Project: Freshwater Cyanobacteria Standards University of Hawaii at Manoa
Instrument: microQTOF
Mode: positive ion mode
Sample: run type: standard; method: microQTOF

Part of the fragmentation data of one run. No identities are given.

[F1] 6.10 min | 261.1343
m_z 149.811 | rel_int 82; m_z 178.021 | rel_int 100

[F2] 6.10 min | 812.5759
m_z 150.134 | rel_int 100; m_z 151.132 | rel_int 14; m_z 278.182 | rel_int 12; m_z 346.056 | rel_int 9; m_z 395.291 | rel_int 9;
m_z 527.301 | rel_int 12; m_z 573.777 | rel_int 10; m_z 703.430 | rel_int 23; m_z 809.534 | rel_int 12; m_z 810.594 | rel_int 12

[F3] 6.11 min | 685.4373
m_z 261.153 | rel_int 2; m_z 452.954 | rel_int 1; m_z 543.099 | rel_int 1; m_z 562.669 | rel_int 2; m_z 597.408 | rel_int 2;
m_z 642.185 | rel_int 2; m_z 660.454 | rel_int 2; m_z 683.195 | rel_int 1; m_z 683.431 | rel_int 2; m_z 685.439 | rel_int 100

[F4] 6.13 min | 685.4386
m_z 348.146 | rel_int 1; m_z 394.189 | rel_int 1; m_z 522.992 | rel_int 1; m_z 532.334 | rel_int 1; m_z 616.884 | rel_int 1;
m_z 647.364 | rel_int 2; m_z 675.976 | rel_int 1; m_z 683.442 | rel_int 2; m_z 683.605 | rel_int 1; m_z 685.438 | rel_int 100

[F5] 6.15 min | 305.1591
m_z 212.239 | rel_int 10; m_z 213.237 | rel_int 5; m_z 291.097 | rel_int 5; m_z 303.150 | rel_int 2; m_z 305.160 | rel_int 100

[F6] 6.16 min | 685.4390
m_z 326.133 | rel_int 1; m_z 345.179 | rel_int 1; m_z 543.080 | rel_int 1; m_z 569.342 | rel_int 1; m_z 647.369 | rel_int 2;
m_z 651.344 | rel_int 1; m_z 664.441 | rel_int 1; m_z 670.089 | rel_int 2; m_z 683.447 | rel_int 2; m_z 685.437 | rel_int 100

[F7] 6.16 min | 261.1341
m_z 143.886 | rel_int 13; m_z 220.134 | rel_int 17; m_z 247.090 | rel_int 13; m_z 247.211 | rel_int 10; m_z 261.135 | rel_int 100

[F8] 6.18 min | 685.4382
m_z 307.114 | rel_int 1; m_z 431.097 | rel_int 1; m_z 513.241 | rel_int 1; m_z 514.238 | rel_int 1; m_z 543.093 | rel_int 1;
m_z 570.986 | rel_int 1; m_z 575.075 | rel_int 2; m_z 647.392 | rel_int 2; m_z 648.370 | rel_int 2; m_z 685.439 | rel_int 100

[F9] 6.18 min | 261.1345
m_z 260.152 | rel_int 12; m_z 260.905 | rel_int 4; m_z 261.008 | rel_int 4; m_z 261.131 | rel_int 100; m_z 261.256 | rel_int 4

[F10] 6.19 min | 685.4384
m_z 325.201 | rel_int 1; m_z 361.025 | rel_int 2; m_z 512.159 | rel_int 1; m_z 543.078 | rel_int 2; m_z 600.575 | rel_int 1;
m_z 601.168 | rel_int 2; m_z 629.503 | rel_int 1; m_z 648.363 | rel_int 1; m_z 683.432 | rel_int 4; m_z 685.440 | rel_int 100

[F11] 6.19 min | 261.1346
m_z 246.170 | rel_int 9; m_z 261.135 | rel_int 100

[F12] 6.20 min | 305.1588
m_z 212.242 | rel_int 13; m_z 213.247 | rel_int 9; m_z 233.758 | rel_int 3; m_z 248.124 | rel_int 6; m_z 285.060 | rel_int 6;
m_z 302.196 | rel_int 8; m_z 302.706 | rel_int 2; m_z 305.161 | rel_int 100

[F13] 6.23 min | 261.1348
m_z 210.001 | rel_int 100

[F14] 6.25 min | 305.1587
m_z 150.107 | rel_int 5; m_z 212.252 | rel_int 3; m_z 305.158 | rel_int 100

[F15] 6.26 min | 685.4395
m_z 227.130 | rel_int 1; m_z 339.999 | rel_int 2; m_z 382.133 | rel_int 1; m_z 543.115 | rel_int 1; m_z 671.574 | rel_int 2;
m_z 674.171 | rel_int 1; m_z 681.617 | rel_int 1; m_z 682.349 | rel_int 1; m_z 683.434 | rel_int 1; m_z 685.440 | rel_int 100

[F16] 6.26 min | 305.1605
m_z 168.085 | rel_int 2; m_z 212.238 | rel_int 5; m_z 218.086 | rel_int 3; m_z 263.145 | rel_int 7; m_z 272.154 | rel_int 4;
m_z 274.146 | rel_int 3; m_z 303.139 | rel_int 3; m_z 305.159 | rel_int 100

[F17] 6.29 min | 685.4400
m_z 299.057 | rel_int 1; m_z 513.256 | rel_int 1; m_z 561.173 | rel_int 1; m_z 602.310 | rel_int 1; m_z 647.089 | rel_int 2;
m_z 650.346 | rel_int 1; m_z 675.893 | rel_int 1; m_z 682.516 | rel_int 1; m_z 683.403 | rel_int 1; m_z 685.435 | rel_int 100

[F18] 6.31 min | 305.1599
m_z 212.233 | rel_int 3; m_z 213.237 | rel_int 5; m_z 222.980 | rel_int 3; m_z 285.167 | rel_int 2; m_z 291.717 | rel_int 3;
m_z 305.161 | rel_int 100

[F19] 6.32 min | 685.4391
m_z 180.984 | rel_int 2; m_z 294.128 | rel_int 1; m_z 326.951 | rel_int 1; m_z 328.243 | rel_int 1; m_z 405.161 | rel_int 2;
m_z 627.186 | rel_int 1; m_z 679.162 | rel_int 2; m_z 682.729 | rel_int 1; m_z 683.421 | rel_int 2; m_z 685.439 | rel_int 100

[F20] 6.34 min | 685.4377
m_z 264.283 | rel_int 1; m_z 384.005 | rel_int 2; m_z 387.322 | rel_int 1; m_z 388.351 | rel_int 1; m_z 476.075 | rel_int 1;
m_z 524.275 | rel_int 1; m_z 543.089 | rel_int 2; m_z 602.591 | rel_int 1; m_z 670.551 | rel_int 1; m_z 685.439 | rel_int 100

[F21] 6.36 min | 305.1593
m_z 190.171 | rel_int 6; m_z 212.238 | rel_int 11; m_z 286.159 | rel_int 4; m_z 305.161 | rel_int 100

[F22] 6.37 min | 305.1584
m_z 212.233 | rel_int 5; m_z 220.995 | rel_int 3; m_z 261.153 | rel_int 2; m_z 303.183 | rel_int 8; m_z 305.159 | rel_int 100

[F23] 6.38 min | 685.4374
m_z 272.154 | rel_int 1; m_z 461.227 | rel_int 2; m_z 503.297 | rel_int 2; m_z 543.122 | rel_int 1; m_z 571.489 | rel_int 1;
m_z 577.478 | rel_int 1; m_z 626.515 | rel_int 1; m_z 629.935 | rel_int 2; m_z 683.421 | rel_int 2; m_z 685.438 | rel_int 100

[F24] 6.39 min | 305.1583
m_z 212.233 | rel_int 15; m_z 213.247 | rel_int 6; m_z 249.179 | rel_int 3; m_z 290.858 | rel_int 5; m_z 305.157 | rel_int 100

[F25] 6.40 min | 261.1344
m_z 260.165 | rel_int 9; m_z 260.978 | rel_int 5; m_z 261.135 | rel_int 100; m_z 261.222 | rel_int 11

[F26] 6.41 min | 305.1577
m_z 212.066 | rel_int 2; m_z 212.245 | rel_int 17; m_z 235.154 | rel_int 7; m_z 245.920 | rel_int 3; m_z 287.205 | rel_int 3;
m_z 305.158 | rel_int 100

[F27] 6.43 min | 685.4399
m_z 303.128 | rel_int 1; m_z 495.093 | rel_int 1; m_z 505.286 | rel_int 1; m_z 517.423 | rel_int 1; m_z 609.375 | rel_int 2;
m_z 645.306 | rel_int 1; m_z 648.159 | rel_int 1; m_z 682.022 | rel_int 1; m_z 683.430 | rel_int 2; m_z 685.438 | rel_int 100

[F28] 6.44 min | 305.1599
m_z 212.242 | rel_int 5; m_z 305.161 | rel_int 100

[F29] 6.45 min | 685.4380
m_z 315.198 | rel_int 2; m_z 351.939 | rel_int 3; m_z 505.028 | rel_int 2; m_z 543.110 | rel_int 4; m_z 561.143 | rel_int 2;
m_z 644.821 | rel_int 2; m_z 676.506 | rel_int 3; m_z 682.632 | rel_int 2; m_z 683.388 | rel_int 3; m_z 685.439 | rel_int 100

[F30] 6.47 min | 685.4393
m_z 225.022 | rel_int 2; m_z 305.162 | rel_int 2; m_z 309.879 | rel_int 1; m_z 519.412 | rel_int 1; m_z 585.486 | rel_int 2;
m_z 601.528 | rel_int 2; m_z 624.985 | rel_int 1; m_z 682.379 | rel_int 2; m_z 683.460 | rel_int 3; m_z 685.436 | rel_int 100

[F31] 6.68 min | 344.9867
m_z 214.953 | rel_int 9; m_z 256.967 | rel_int 12; m_z 260.062 | rel_int 12; m_z 262.985 | rel_int 100; m_z 263.989 | rel_int 10;
m_z 264.999 | rel_int 9; m_z 265.985 | rel_int 9; m_z 292.949 | rel_int 10; m_z 296.977 | rel_int 10; m_z 300.149 | rel_int 10

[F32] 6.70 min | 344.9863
m_z 62.049 | rel_int 28; m_z 222.971 | rel_int 20; m_z 236.966 | rel_int 35; m_z 240.255 | rel_int 20; m_z 259.004 | rel_int 46;
m_z 261.008 | rel_int 20; m_z 262.985 | rel_int 100; m_z 264.993 | rel_int 22; m_z 278.977 | rel_int 43; m_z 294.992 | rel_int 18

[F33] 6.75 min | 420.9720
m_z 216.939 | rel_int 38; m_z 256.968 | rel_int 98; m_z 265.009 | rel_int 28; m_z 270.926 | rel_int 25; m_z 274.980 | rel_int 75;
m_z 292.992 | rel_int 100; m_z 327.989 | rel_int 31; m_z 356.883 | rel_int 28; m_z 356.975 | rel_int 36; m_z 381.174 | rel_int 29

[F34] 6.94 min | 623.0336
m_z 331.956 | rel_int 15; m_z 393.972 | rel_int 21; m_z 413.976 | rel_int 12; m_z 415.976 | rel_int 11; m_z 455.989 | rel_int 15;
m_z 475.993 | rel_int 17; m_z 477.988 | rel_int 22; m_z 540.006 | rel_int 77; m_z 558.016 | rel_int 22; m_z 623.035 | rel_int 100
